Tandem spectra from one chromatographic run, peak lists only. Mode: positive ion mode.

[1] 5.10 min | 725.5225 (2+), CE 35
strong (>30%): 133.0860 173.4546 173.4642 177.1122
medium (5-30%): 217.3077 221.1390 228.2724 296.5798 315.5717 406.3806 491.5078 688.6294 734.2036 864.5863

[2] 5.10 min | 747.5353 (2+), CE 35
strong (>30%): 133.0860 173.4609
medium (5-30%): 134.0894 177.1125 178.1162 221.1396 548.3360 731.5430 737.3969 740.0208 749.0378 781.3910 790.0921 856.6777

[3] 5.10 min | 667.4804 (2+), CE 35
strong (>30%): 133.0860 147.3390 147.3489 147.3593 147.3694 173.4560 173.4651 177.1123
medium (5-30%): 147.3312 147.3782 150.6870 214.7390 370.7334 592.5016

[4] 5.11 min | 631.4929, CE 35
strong (>30%): 89.0598 133.0861 177.1136 297.7570 300.9914 385.4353 401.9979 457.1754 613.4833 631.4871

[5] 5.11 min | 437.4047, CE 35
strong (>30%): 82.0764 140.1594 159.1620 199.1559

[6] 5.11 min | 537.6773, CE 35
strong (>30%): 71.0857 100.0828 156.9423 233.8132 291.1738 300.3597 408.9212

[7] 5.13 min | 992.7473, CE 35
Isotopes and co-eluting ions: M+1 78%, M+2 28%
strong (>30%): 135.0245 243.2539 289.9910 292.8997 555.5266 636.7383 645.9446

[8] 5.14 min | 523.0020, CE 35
strong (>30%): 89.0599 116.9301 125.9597 156.0000 181.1828 183.1346 241.0564 297.0426

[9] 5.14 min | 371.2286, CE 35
strong (>30%): 89.0598 129.0546 139.8516 147.0654 159.8714 253.0179 328.0701 347.3484

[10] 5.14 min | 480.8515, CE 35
strong (>30%): 89.0597 120.9728 133.0861 210.8909 239.1492 282.9058 334.2291 350.8929

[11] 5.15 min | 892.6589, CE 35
strong (>30%): 106.9788 108.9094 121.9601 133.0863 162.8903 221.0509 262.0096 264.1211 322.9596 394.1521 434.8640 763.2061

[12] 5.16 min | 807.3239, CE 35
strong (>30%): 133.0859 253.1891 260.0944 277.1400 277.9276 359.2103 447.7015 580.6234 740.3318 764.6940

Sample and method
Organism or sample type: Homo sapiens
Instrument: Obitrap ID-X Tribrid
Time: 2-10 days (fresh, pre-placement)
Clinical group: deceased body donor
Decomposition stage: Fresh
Material: tibial bone
Method: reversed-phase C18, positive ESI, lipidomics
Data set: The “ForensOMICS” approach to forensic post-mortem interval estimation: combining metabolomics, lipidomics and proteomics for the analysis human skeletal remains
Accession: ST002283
